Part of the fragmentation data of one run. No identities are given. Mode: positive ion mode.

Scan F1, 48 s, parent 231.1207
mz,intensity
231.1204,100
86.0965,41
72.0811,22
119.1022,6
60.0561,5

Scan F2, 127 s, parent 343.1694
mz,intensity
181.0497,100
143.0638,98
116.0529,24
343.1693,13
123.1173,10
192.8490,7
328.1898,7
341.1926,7
218.8896,6
240.2282,6
73.9563,5
65.9356,5

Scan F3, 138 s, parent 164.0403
mz,intensity
164.0404,100
106.0369,35
105.0335,19
113.9638,11
131.9738,6
72.9373,6
90.9480,5
106.0650,5
108.0885,3
136.0748,3
136.0847,3

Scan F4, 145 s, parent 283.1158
mz,intensity
283.1156,100
265.1410,76

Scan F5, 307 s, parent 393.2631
mz,intensity
393.2663,100
205.1221,75
223.1326,61
99.0441,53
163.1115,30
125.0962,28
109.0645,28
375.2520,24
123.0804,24
107.0855,23
127.1117,23
81.0700,22
183.1380,21
93.0698,20

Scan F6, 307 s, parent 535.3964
mz,intensity
535.3956,100
107.0855,13
184.0732,11
125.0961,10
193.1209,10
393.2255,9
97.1010,8
335.1820,8
93.0696,7
81.0700,6
95.0854,6
123.0799,6
251.1257,6
249.1477,6

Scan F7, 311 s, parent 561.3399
mz,intensity
561.3386,100
125.0961,11
377.2305,10
503.2982,9
107.0852,9
445.2587,9
419.2382,9
59.0495,7
133.1005,7
149.0956,7
99.0443,6
60.0560,6
67.0648,6
79.0329,6

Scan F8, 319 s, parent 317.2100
mz,intensity
317.2091,100
107.0855,13
299.1998,13
95.0855,12
119.0854,11
81.0699,11
109.1011,10
131.0855,10
147.1166,10
159.1165,10
135.0802,9
105.0698,9
145.1011,8
133.1009,8

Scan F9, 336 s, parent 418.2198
mz,intensity
119.0855,100
120.0889,90
121.0923,26
122.0956,4

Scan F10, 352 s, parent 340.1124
mz,intensity
340.1129,100
95.0855,3
71.0857,3
105.0334,3
294.2135,2
293.2114,2
107.0855,2
81.0697,2
93.0699,2
138.0989,1
177.1268,1
67.0544,1
55.0549,1

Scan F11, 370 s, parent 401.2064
mz,intensity
282.2791,100
401.2065,12

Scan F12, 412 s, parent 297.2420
mz,intensity
183.1379,100
169.1223,99
81.0700,89
95.0855,75
109.1012,62
297.2406,59
67.0546,54
57.0704,47
279.2321,47
123.1168,30
71.0858,26
135.1169,23
121.1012,21
107.0855,21

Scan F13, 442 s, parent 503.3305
mz,intensity
503.3339,100
89.0596,12
485.3236,12
133.0858,7
87.0442,3
377.2112,3

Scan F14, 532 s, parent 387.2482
mz,intensity
387.2475,100
105.0699,22
122.0966,16
329.2418,15
123.0997,8
56.0740,8
83.0855,8
106.0733,8
81.0699,7
148.1111,7
55.9170,6

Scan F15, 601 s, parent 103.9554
mz,intensity
62.9295,100
60.0812,5
88.7939,4
67.3648,4

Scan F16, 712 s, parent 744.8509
mz,intensity
200.9522,100
64.9777,44
336.9270,30
90.9766,7
226.9520,5
404.9133,4

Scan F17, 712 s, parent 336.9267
mz,intensity
64.9778,100
200.9521,15

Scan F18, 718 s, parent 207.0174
mz,intensity
115.9641,100
133.9746,43
184.0013,14
165.9912,7
116.9718,7
156.9909,4

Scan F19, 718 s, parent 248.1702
mz,intensity
124.0869,100
125.0908,61
244.8892,50
57.9353,40
227.8945,29
226.8752,28
182.8884,23
199.8912,22
217.9012,18
209.8837,18
208.8837,12
125.0839,9
226.8968,8
197.8758,7

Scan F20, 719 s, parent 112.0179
mz,intensity
70.9421,100
89.0020,59
88.9524,58
98.0072,30
106.9629,15
71.9405,7
88.0043,7

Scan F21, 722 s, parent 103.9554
mz,intensity
97.0076,100
62.9294,64
78.9972,17
99.0032,7
60.9869,7

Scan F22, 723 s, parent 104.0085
mz,intensity
97.0076,100
62.9294,60
78.9972,17
60.9869,8
99.0032,7

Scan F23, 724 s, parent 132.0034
mz,intensity
72.9374,100
90.9477,63
113.9637,63
122.0192,42
88.0043,35
62.9295,27
90.9033,24
99.0033,21
121.9661,21
97.0095,21
89.0020,17
108.9583,15
98.0072,8
115.9641,7

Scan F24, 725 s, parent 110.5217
mz,intensity
87.0040,100
77.9989,15
88.0041,10
96.0092,7
72.9373,6
90.9476,5
97.0095,4

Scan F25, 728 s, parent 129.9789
mz,intensity
87.0041,100
113.9637,26
88.9525,16
96.0092,11
77.9989,11
70.9421,9
97.0077,7
111.9684,7
86.0065,5
106.9632,4

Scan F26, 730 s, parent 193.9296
mz,intensity
135.0440,100
58.0656,30
188.9243,11
193.9296,6
107.0491,5
111.9681,4

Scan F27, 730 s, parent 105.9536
mz,intensity
64.9276,100
97.0076,98
78.9972,20
99.0033,12
96.0525,8
60.9869,7

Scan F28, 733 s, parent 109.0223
mz,intensity
67.9352,100
87.0040,31
86.0064,20
72.9374,8
90.9477,7
68.9430,6
96.0093,4
85.9455,4

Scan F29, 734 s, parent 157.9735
mz,intensity
125.0024,100
97.0076,43
106.9918,38
78.9972,8
134.9720,7
115.9635,4
146.9611,4

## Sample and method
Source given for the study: environmental samples
Instrument: Q Exactive
Preparation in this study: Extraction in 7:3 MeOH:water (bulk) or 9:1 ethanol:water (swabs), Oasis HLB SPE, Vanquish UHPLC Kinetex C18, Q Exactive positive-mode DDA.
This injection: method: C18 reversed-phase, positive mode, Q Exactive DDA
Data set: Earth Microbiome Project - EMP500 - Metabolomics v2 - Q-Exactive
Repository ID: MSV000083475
